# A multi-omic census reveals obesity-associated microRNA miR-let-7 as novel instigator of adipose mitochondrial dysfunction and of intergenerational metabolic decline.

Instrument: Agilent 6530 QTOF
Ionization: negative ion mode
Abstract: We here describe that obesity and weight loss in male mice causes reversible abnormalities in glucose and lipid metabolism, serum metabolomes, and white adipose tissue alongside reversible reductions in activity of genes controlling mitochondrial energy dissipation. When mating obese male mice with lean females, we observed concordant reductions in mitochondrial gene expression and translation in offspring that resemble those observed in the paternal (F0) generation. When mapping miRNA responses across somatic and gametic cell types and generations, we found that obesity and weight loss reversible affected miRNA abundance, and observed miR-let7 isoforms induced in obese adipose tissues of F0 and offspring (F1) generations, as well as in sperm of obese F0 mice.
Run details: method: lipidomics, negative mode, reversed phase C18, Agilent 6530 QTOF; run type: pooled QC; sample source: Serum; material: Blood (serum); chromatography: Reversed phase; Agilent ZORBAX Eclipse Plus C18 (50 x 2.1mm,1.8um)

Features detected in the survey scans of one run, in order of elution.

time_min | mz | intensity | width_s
5.39 | 1030.595 | 1.2e3 | 7
5.39 | 553.501 | 1.0e3 | 10
5.39 | 742.565 | 9.5e2 | 6
5.40 | 657.543 | 1.6e3 | 7
5.40 | 655.422 | 2.1e3 | 6
5.40 | 248.963 | 1.1e3 | 2
5.40 | 768.553 | 2.0e3 | 13
5.40 | 745.529 | 1.6e3 | 3
5.40 | 846.548 | 1.4e3 | 1
5.41 | 269.247 | 1.1e3 | 4
5.41 | 511.349 | 9.8e2 | 30
5.41 | 119.155 | 1.1e3 | 4
5.42 | 1006.596 | 2.1e3 | 7
5.42 | 269.088 | 1.1e3 | 4
5.42 | 225.009 | 9.7e2 | 7
5.42 | 565.445 | 2.2e3 | 11
5.42 | 1000.578 | 1.1e3 | 12
5.42 | 253.031 | 9.6e2 | 1
5.43 | 583.512 | 1.2e3 | 5
5.43 | 291.008 | 1.0e3 | 7
5.45 | 734.513 | 1.2e3 | 7
5.45 | 277.187 | 1.1e3 | 6
5.45 | 463.011 | 1.8e3 | 7
5.45 | 912.594 | 1.3e3 | 5
5.45 | 770.514 | 1.2e3 | 6
5.45 | 282.251 | 1.0e3 | 15
5.45 | 113.072 | 9.0e2 | 5
5.46 | 224.025 | 1.3e3 | 7
5.46 | 305.215 | 1.2e3 | 18
5.46 | 283.031 | 1.1e3 | 22
5.46 | 195.084 | 9.1e2 | 9
5.48 | 823.537 | 1.6e3 | 5
5.48 | 815.625 | 1.2e3 | 5
5.50 | 745.549 | 2.1e3 | 3
5.50 | 155.001 | 1.5e3 | 7
5.50 | 59.098 | 1.1e3 | 21
5.50 | 277.184 | 1.1e3 | 10
5.51 | 265.148 | 9.5e2 | 7
5.52 | 746.525 | 1.5e3 | 6
5.52 | 796.547 | 9.1e2 | 10
